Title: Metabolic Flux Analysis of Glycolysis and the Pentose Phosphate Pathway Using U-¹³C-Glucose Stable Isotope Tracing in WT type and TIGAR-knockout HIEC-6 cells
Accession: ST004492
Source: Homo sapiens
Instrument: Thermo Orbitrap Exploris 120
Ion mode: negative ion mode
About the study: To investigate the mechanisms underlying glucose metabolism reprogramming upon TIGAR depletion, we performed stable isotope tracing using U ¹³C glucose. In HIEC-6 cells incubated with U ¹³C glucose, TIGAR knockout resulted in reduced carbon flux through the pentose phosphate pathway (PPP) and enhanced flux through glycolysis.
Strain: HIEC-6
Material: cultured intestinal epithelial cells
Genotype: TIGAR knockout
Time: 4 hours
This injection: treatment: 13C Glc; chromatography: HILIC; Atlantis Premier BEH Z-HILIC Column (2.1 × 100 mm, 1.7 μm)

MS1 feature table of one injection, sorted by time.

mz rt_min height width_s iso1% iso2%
241.0731 0.47 8.0e5 2 13 -
251.1653 0.47 7.8e5 2 17 -
201.0227 0.47 2.9e5 1 - -
734.5536 0.47 2.5e5 4 31 -
183.1391 0.47 2.2e5 5 - -
582.3415 0.47 1.7e5 7 - -
315.2541 0.47 1.6e5 4 - -
236.0963 0.48 1.8e5 2 - -
118.9926 0.48 1.5e6 1 - -
236.1054 0.48 1.1e6 3 15 -
162.9824 0.48 4.6e5 1 - -
118.9269 0.48 3.2e5 12 - -
309.1703 0.48 2.4e5 4 - -
221.1547 0.49 6.6e5 2 18 -
158.1267 0.49 4.7e5 1 - -
556.3049 0.49 1.8e5 5 - -
295.1339 0.49 1.7e5 4 - -
161.9356 0.49 2.1e5 26 - -
472.2188 0.49 1.9e5 4 - -
239.1263 0.50 4.8e5 2 14 -
225.0076 0.50 3.7e5 2 - -
243.1966 0.50 1.9e5 4 - -
160.9355 0.50 1.6e6 2 - -
529.2767 0.50 1.0e6 5 20 -
554.2893 0.50 9.4e5 6 29 -
194.9058 0.50 9.0e5 2 - -
414.2133 0.50 7.6e5 3 - -
163.8403 0.50 3.6e5 6 - -
165.8373 0.50 3.2e5 6 - -
98.9491 0.50 2.9e5 1 - -
99.0087 0.50 2.1e5 2 - -
334.0833 0.50 1.6e5 2 - -
117.9287 0.51 1.0e6 4 - -
160.9355 0.52 1.6e6 4 - -
159.0564 0.52 8.0e5 1 - -
553.2767 0.52 6.6e5 6 - -
834.5294 0.52 5.5e5 5 51 -
172.0404 0.52 4.5e5 1 - -
213.1496 0.52 3.1e5 2 19 -
415.2168 0.52 2.0e5 3 - -
810.5294 0.52 2.0e5 5 - -
145.0408 0.52 1.9e5 1 - -
142.9249 0.52 3.7e5 19 - -
608.3935 0.52 2.1e5 4 - -
143.1078 0.53 1.4e6 1 14 -
269.1395 0.53 4.7e5 3 18 -
628.3623 0.53 7.6e5 4 - -
506.2888 0.53 4.1e5 6 - -
786.5290 0.53 1.9e5 4 - -
241.1446 0.53 1.8e5 5 - -
107.0502 0.53 1.7e5 1 - -
285.2071 0.53 1.6e5 3 - -
886.5511 0.53 8.9e5 5 38 -
526.2576 0.53 8.5e5 5 - -
225.1496 0.53 2.6e5 3 - -
664.3814 0.53 2.4e5 4 - -
605.3660 0.53 1.9e5 4 - -
583.3601 0.53 1.8e5 4 - -
270.2075 0.54 4.0e5 2 - -
556.3169 0.54 2.5e5 4 - -
273.1343 0.54 2.1e5 2 - -
226.0180 0.54 2.1e5 1 - -
387.2540 0.54 1.9e5 2 - -
883.5342 0.54 1.4e6 5 51 -
329.2334 0.54 5.5e5 2 19 -
129.0557 0.54 2.1e5 2 - -
857.5183 0.54 1.6e5 4 83 -
885.5501 0.55 1.4e6 5 - -
508.3410 0.55 8.8e5 4 31 -
297.1344 0.55 8.7e5 2 17 -
568.3621 0.55 6.7e5 3 34 -
604.3627 0.55 5.9e5 4 - -
509.2885 0.55 4.2e5 3 25 -
563.3467 0.55 3.4e5 4 34 -
629.3658 0.55 2.8e5 4 21 -
558.3336 0.55 2.6e5 4 37 34
527.2610 0.55 2.6e5 5 - -
199.1340 0.55 2.4e5 2 - -
612.2610 0.55 2.4e5 3 37 -
538.3514 0.55 2.2e5 4 34 -
888.5575 0.55 2.0e5 4 - -
909.5501 0.55 1.7e5 5 - -
585.3519 0.55 1.5e5 3 - -
602.3465 0.55 1.3e6 4 34 -
626.3463 0.55 1.1e6 4 32 -
506.3252 0.55 1.0e6 3 23 -
555.2726 0.55 8.6e5 4 29 -
578.3464 0.55 6.9e5 2 33 -
537.3311 0.55 5.2e5 2 26 -
600.3309 0.55 4.3e5 2 28 -
540.3308 0.55 4.1e5 2 25 -
557.3563 0.55 4.1e5 2 25 -
566.3462 0.55 4.0e5 2 34 -
530.3012 0.55 3.4e5 3 26 38
565.3624 0.55 3.1e5 3 - -
215.1652 0.55 2.5e5 1 - -
628.1985 0.55 2.4e5 5 - -
566.3827 0.55 2.3e5 3 33 -
662.3652 0.55 2.2e5 4 40 -
557.3201 0.55 2.2e5 2 - -
